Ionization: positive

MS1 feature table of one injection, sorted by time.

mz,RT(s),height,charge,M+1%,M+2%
241.892,342,6.1e0,-,-,-
186.963,343,3.5e1,-,-,-
579.123,344,3.5e1,-,-,-
154.994,344,1.4e1,-,-,-
141.961,344,4.4e1,-,-,-
772.225,344,3.7e1,-,-,-
112.014,344,3.1e1,-,-,-
241.892,344,6.1e0,-,-,-
149.956,345,9.1e0,-,-,-
171.996,345,1.2e1,-,-,-
330.085,346,2.7e1,-,-,-
482.730,346,7.8e0,-,-,-
1123.363,346,1.1e1,-,-,-
112.960,346,8.1e0,-,-,-
303.892,346,5.1e0,-,-,-
169.983,347,1.4e1,-,-,-
433.254,347,1.1e1,-,-,-
595.292,348,1.7e1,-,-,-
115.965,348,1.8e1,-,-,-
580.139,349,2.6e1,-,-,-
112.020,349,2.0e1,-,-,-
171.994,349,1.1e1,-,-,-
219.107,350,3.7e1,-,-,-
111.982,350,1.9e1,-,-,-
154.998,350,1.9e1,-,-,-
556.166,350,6.1e0,-,-,-
719.228,350,2.1e1,-,-,-
112.952,351,1.0e1,-,-,-
982.955,352,2.0e1,-,-,-
139.992,352,1.4e1,-,-,-
182.987,352,1.3e1,-,-,-
111.520,352,9.1e0,-,-,-
128.952,352,3.6e1,-,-,-
775.203,353,3.2e1,-,-,-
233.984,353,2.2e1,-,-,-
278.993,353,1.4e1,-,-,-
121.032,354,3.0e1,-,-,-
114.978,354,9.5e0,-,-,-
236.174,354,8.1e0,-,-,-
137.065,356,5.1e0,-,-,-
112.966,357,1.3e1,-,-,-
154.998,358,1.8e1,-,-,-
186.960,359,4.2e1,-,-,-
102.013,359,7.7e0,-,-,-
158.003,360,1.6e1,-,-,-
1310.356,360,1.3e1,-,-,-
139.989,360,1.2e1,-,-,-
172.001,362,1.4e1,-,-,-
130.008,362,8.1e0,-,-,-
660.199,363,2.4e1,-,-,-
776.210,363,1.9e1,-,-,-
599.126,363,1.8e1,-,-,-
701.215,363,1.5e1,-,-,-
141.959,363,4.5e1,-,-,-
776.222,363,2.0e1,-,-,-
353.089,364,2.5e1,-,-,-
827.281,364,1.6e1,-,-,-
154.999,364,1.4e1,-,-,-
749.227,364,1.8e1,-,-,-
786.304,364,6.1e0,-,-,-
112.019,365,2.5e1,-,-,-
822.342,365,1.1e1,-,-,-
112.962,365,1.4e1,-,-,-
169.978,366,1.9e1,-,-,-
207.062,366,8.1e0,-,-,-
115.966,367,1.8e1,-,-,-
1122.996,367,9.1e0,-,-,-
691.230,367,2.1e1,-,-,-
111.985,367,1.9e1,-,-,-
807.343,367,6.1e0,-,-,-
759.250,368,8.1e0,-,-,-
258.897,368,6.1e0,-,-,-
142.965,368,7.1e0,-,-,-
171.992,369,1.5e1,-,-,-
102.089,369,6.1e0,-,-,-
154.987,370,2.1e1,-,-,-
159.966,370,1.3e1,-,-,-
114.968,370,1.2e1,-,-,-
207.078,370,8.1e0,-,-,-
110.021,370,1.8e1,-,-,-
100.510,371,1.4e1,-,-,-
156.991,371,7.2e0,-,-,-
111.525,371,6.1e0,-,-,-
659.212,372,1.9e1,-,-,-
145.932,372,1.3e1,-,-,-
558.180,372,1.2e1,-,-,-
113.016,373,7.1e0,-,-,-
177.063,374,8.1e0,-,-,-
144.988,374,5.1e0,-,-,-
690.215,375,3.3e1,-,-,-
141.964,376,4.6e1,-,-,-
509.137,376,2.2e1,-,-,-
527.163,376,1.6e1,-,-,-
154.991,376,1.6e1,-,-,-
287.058,376,1.1e1,-,-,-
209.157,377,1.2e1,-,-,-
236.944,377,9.1e0,-,-,-
127.971,377,6.1e0,-,-,-
431.137,377,3.7e1,-,-,-
161.138,377,2.1e1,-,-,-
179.144,378,3.9e1,-,-,-
714.297,378,3.6e1,-,-,-
399.198,378,2.5e1,-,-,-
683.362,379,1.2e1,-,-,-
102.094,379,7.1e0,-,-,-
257.230,379,3.1e1,-,-,-
475.123,379,1.4e1,-,-,-
117.936,379,8.1e0,-,-,-
102.090,379,7.1e0,-,-,-
111.984,380,1.4e1,-,-,-
201.013,380,7.1e0,-,-,-
115.966,381,1.3e1,-,-,-
111.521,381,9.1e0,-,-,-
457.112,381,3.0e1,-,-,-
102.015,381,6.7e0,-,-,-
659.284,382,5.1e0,-,-,-
154.999,382,1.5e1,-,-,-
255.217,383,4.6e1,-,-,-
141.961,383,4.7e1,-,-,-
874.165,383,3.2e1,-,-,-
806.202,383,1.3e1,-,-,-
779.241,384,2.3e1,-,-,-
762.720,384,8.1e0,-,-,-
177.061,385,2.6e1,-,-,-
112.020,385,2.8e1,-,-,-
145.932,385,1.2e1,-,-,-
809.236,385,6.1e0,-,-,-
731.192,387,9.1e0,-,-,-
114.979,387,5.7e0,-,-,-
171.998,388,1.5e1,-,-,-
111.519,388,1.2e1,-,-,-
131.970,389,6.1e0,-,-,-
112.958,389,1.4e1,-,-,-
130.008,390,1.1e1,-,-,-
111.985,391,2.2e1,-,-,-
100.511,392,1.7e1,-,-,-
200.000,392,5.1e0,-,-,-
117.934,393,7.1e0,-,-,-
139.992,393,1.4e1,-,-,-
258.890,394,8.7e0,-,-,-
115.964,394,1.7e1,-,-,-
1122.999,395,5.1e0,-,-,-
800.289,396,3.0e1,-,-,-
315.237,396,2.7e1,-,-,-
112.963,396,1.4e1,-,-,-
113.018,396,9.1e0,-,-,-
315.231,396,3.5e1,-,-,-
567.317,396,2.8e1,-,-,-
139.988,396,1.4e1,-,-,-
513.298,396,1.0e1,-,-,-
775.202,396,5.7e0,-,-,-
110.020,397,2.3e1,-,-,-
114.970,397,1.1e1,-,-,-
159.966,397,1.3e1,-,-,-
100.014,397,8.0e0,-,-,-
158.005,398,1.6e1,-,-,-
102.091,398,8.1e0,-,-,-
301.258,399,2.1e1,-,-,-
568.325,399,1.1e1,-,-,-
117.954,399,1.4e1,-,-,-
112.520,399,9.1e0,-,-,-
156.969,400,1.6e1,-,-,-
147.973,400,6.1e0,-,-,-
171.991,402,1.4e1,-,-,-
117.961,402,9.3e0,-,-,-
100.510,403,1.8e1,-,-,-
159.120,404,1.3e1,-,-,-
169.979,405,2.0e1,-,-,-
130.012,405,8.1e0,-,-,-
821.238,405,1.5e1,-,-,-
126.963,405,6.2e0,-,-,-
111.515,405,6.1e0,-,-,-
140.957,405,5.3e0,-,-,-
143.954,406,9.1e0,-,-,-
112.519,407,5.9e0,-,-,-
111.523,408,1.0e1,-,-,-
140.999,408,9.1e0,-,-,-
159.966,408,1.1e1,-,-,-
158.008,409,1.7e1,-,-,-
126.956,410,5.1e0,-,-,-
115.969,410,1.8e1,-,-,-
877.254,410,5.1e0,-,-,-
111.986,411,2.7e1,-,-,-
139.992,411,1.0e1,-,-,-
117.962,411,1.2e1,-,-,-
241.886,411,1.1e1,-,-,-
114.974,412,1.2e1,-,-,-
158.004,414,1.4e1,-,-,-
267.171,416,7.1e0,-,-,-
285.176,417,3.0e1,-,-,-
113.017,417,9.1e0,-,-,-
169.979,417,1.9e1,-,-,-
154.998,417,1.7e1,-,-,-
616.288,418,1.5e1,-,-,-
145.931,418,1.3e1,-,-,-
110.020,418,2.2e1,-,-,-
491.139,418,8.1e0,-,-,-
100.014,420,7.1e0,-,-,-
498.147,420,8.1e0,-,-,-
113.012,420,7.0e0,-,-,-
303.897,421,7.8e0,-,-,-
140.957,421,7.1e0,-,-,-
315.230,421,8.4e0,-,-,-
143.959,422,1.4e1,-,-,-
111.521,422,9.2e0,-,-,-
112.017,423,3.5e1,-,-,-
112.961,423,1.2e1,-,-,-
149.951,423,9.7e0,-,-,-
156.972,424,1.5e1,-,-,-
171.996,424,1.6e1,-,-,-
126.963,424,7.1e0,-,-,-
111.987,425,1.8e1,-,-,-
159.965,425,1.3e1,-,-,-
112.020,425,2.4e1,-,-,-
114.974,426,1.0e1,-,-,-
169.985,426,1.8e1,-,-,-
159.120,427,2.6e1,-,-,-
387.146,427,1.9e1,-,-,-
158.003,427,1.3e1,-,-,-
102.012,427,6.1e0,-,-,-
681.416,428,3.3e1,-,-,-
505.353,428,2.5e1,-,-,-
374.297,428,1.8e1,-,-,-
708.376,428,1.7e1,-,-,-
119.089,428,5.1e0,-,-,-
346.263,428,2.0e1,-,-,-
133.106,428,1.2e1,-,-,-
265.219,428,1.1e1,-,-,-
1092.527,428,8.2e0,-,-,-
149.091,428,6.9e0,-,-,-
149.135,429,4.6e1,-,-,-
717.379,429,1.2e1,-,-,-
648.228,429,7.1e0,-,-,-
367.188,430,2.6e1,-,-,-
112.520,430,9.1e0,-,-,-
163.046,430,8.4e0,-,-,-
131.973,430,5.1e0,-,-,-
307.093,430,4.1e1,-,-,-
154.994,430,1.7e1,-,-,-
139.991,430,1.3e1,-,-,-
169.977,431,1.7e1,-,-,-
127.971,431,6.1e0,-,-,-
325.107,431,8.5e0,-,-,-
297.218,432,1.6e1,-,-,-
114.971,432,1.2e1,-,-,-
661.290,432,2.0e1,-,-,-
159.966,432,1.5e1,-,-,-
154.989,432,1.5e1,-,-,-
140.992,434,1.1e1,-,-,-
182.960,435,5.1e0,-,-,-
111.984,435,2.1e1,-,-,-
145.940,435,1.7e1,-,-,-
110.017,436,2.3e1,-,-,-
125.967,437,5.1e0,-,-,-
115.968,437,2.0e1,-,-,-
114.976,438,1.0e1,-,-,-
110.021,439,2.2e1,-,-,-
258.891,439,9.1e0,-,-,-
142.966,439,6.1e0,-,-,-
112.964,440,1.3e1,-,-,-
114.973,440,1.3e1,-,-,-
111.522,440,1.1e1,-,-,-
185.993,440,7.1e0,-,-,-
432.109,442,1.9e1,-,-,-
169.976,442,1.7e1,-,-,-
100.508,443,1.7e1,-,-,-
169.980,443,1.6e1,-,-,-
156.962,443,1.0e1,-,-,-
140.994,444,7.0e0,-,-,-
112.019,445,3.3e1,-,-,-
171.997,445,1.7e1,-,-,-
160.967,445,5.1e0,-,-,-
110.019,446,2.1e1,-,-,-
159.965,447,1.3e1,-,-,-
102.031,448,6.1e0,-,-,-
112.961,448,1.6e1,-,-,-
201.006,448,7.1e0,-,-,-
131.968,449,5.1e0,-,-,-
238.075,449,4.1e1,-,-,-
147.120,450,4.0e1,-,-,-
166.136,450,1.2e1,-,-,-
130.010,450,9.1e0,-,-,-
139.991,450,1.7e1,-,-,-
182.976,451,1.4e1,-,-,-
386.182,452,1.5e1,-,-,-
177.129,452,3.6e1,-,-,-
613.306,452,3.5e1,-,-,-
367.151,452,2.3e1,-,-,-
151.112,452,1.3e1,-,-,-
264.071,452,5.1e0,-,-,-
376.316,453,2.2e1,-,-,-
684.480,453,8.1e0,-,-,-
213.153,453,4.4e1,-,-,-
507.374,453,4.1e1,-,-,-
481.320,453,2.6e1,-,-,-
696.398,453,1.2e1,-,-,-
817.340,453,6.1e0,-,-,-
196.147,454,3.5e1,-,-,-
685.450,454,2.4e1,-,-,-
615.307,454,2.1e1,-,-,-
721.396,454,1.8e1,-,-,-
325.100,454,1.1e1,-,-,-
117.935,454,6.1e0,-,-,-
159.120,454,3.9e1,-,-,-
301.255,454,2.6e1,-,-,-
167.146,454,1.7e1,-,-,-
366.993,454,5.7e0,-,-,-
305.084,454,5.1e0,-,-,-
267.074,455,4.3e1,-,-,-
389.171,455,2.6e1,-,-,-
388.169,455,1.1e1,-,-,-
109.107,455,6.1e0,-,-,-
355.214,455,1.1e1,-,-,-
158.003,455,8.1e0,-,-,-
123.122,455,8.1e0,-,-,-
117.073,455,6.7e0,-,-,-
139.994,456,1.2e1,-,-,-
482.320,456,1.1e1,-,-,-
111.986,456,1.4e1,-,-,-
383.183,456,9.0e0,-,-,-
145.930,456,8.4e0,-,-,-
123.116,456,6.1e0,-,-,-
112.957,457,1.1e1,-,-,-
151.107,457,9.1e0,-,-,-
155.108,457,7.1e0,-,-,-
111.521,458,7.7e0,-,-,-
719.418,458,2.8e1,-,-,-
114.969,458,7.1e0,-,-,-
119.088,459,4.4e1,-,-,-
121.105,459,2.4e1,-,-,-
569.368,459,2.3e1,-,-,-
866.388,459,1.5e1,-,-,-
868.386,459,1.2e1,-,-,-
563.171,459,6.1e0,-,-,-
268.082,459,4.4e1,-,-,-
105.071,459,2.3e1,-,-,-
158.011,459,1.0e1,-,-,-
151.150,459,6.1e0,-,-,-
767.385,459,6.1e0,-,-,-
133.104,460,4.1e1,-,-,-
137.133,460,3.8e1,-,-,-
112.017,460,3.1e1,-,-,-
107.086,460,1.7e1,-,-,-
273.085,460,4.7e1,-,-,-
270.086,460,2.8e1,-,-,-
749.305,460,2.8e1,-,-,-
137.094,460,9.2e0,-,-,-
497.241,460,9.1e0,-,-,-
171.997,461,1.1e1,-,-,-
323.084,461,9.7e0,-,-,-
237.153,462,2.8e1,-,-,-
181.159,462,5.1e0,-,-,-
536.152,462,1.7e1,-,-,-
237.149,463,2.5e1,-,-,-
115.964,463,1.6e1,-,-,-
277.080,463,1.0e1,-,-,-
143.963,464,1.1e1,-,-,-
239.070,464,2.1e1,-,-,-
130.009,465,1.1e1,-,-,-
112.521,465,7.1e0,-,-,-
145.930,465,1.2e1,-,-,-
158.006,466,1.5e1,-,-,-
117.938,466,7.1e0,-,-,-
547.162,466,5.1e0,-,-,-
159.966,466,1.5e1,-,-,-
110.022,468,2.4e1,-,-,-
114.975,468,1.1e1,-,-,-
115.967,469,2.0e1,-,-,-
100.508,470,1.9e1,-,-,-
169.980,470,1.7e1,-,-,-
140.992,470,8.9e0,-,-,-
112.515,471,6.1e0,-,-,-
112.967,471,1.5e1,-,-,-
171.995,471,1.5e1,-,-,-
201.002,471,7.1e0,-,-,-
576.206,472,1.0e1,-,-,-
319.273,472,6.1e0,-,-,-
505.286,472,2.7e1,-,-,-
258.881,472,8.2e0,-,-,-
138.990,472,5.1e0,-,-,-
621.235,473,6.7e0,-,-,-
283.245,473,3.9e1,-,-,-
607.314,473,3.6e1,1,40,-
679.261,473,2.6e1,-,-,-
114.969,473,1.1e1,-,-,-
566.323,473,9.1e0,-,-,-
684.277,474,2.1e1,-,-,-
160.969,474,6.3e0,-,-,-
112.018,474,4.5e1,1,13,-
547.303,474,2.1e1,-,-,-
511.277,474,1.9e1,-,-,-
608.326,474,1.1e1,-,-,-
513.292,475,2.3e1,-,-,-
514.308,475,7.1e0,-,-,-
125.975,475,7.6e0,-,-,-
102.091,475,5.1e0,-,-,-
607.325,476,3.6e1,-,-,-
636.236,476,3.1e1,-,-,-
258.230,476,1.2e1,-,-,-
738.208,476,9.1e0,-,-,-
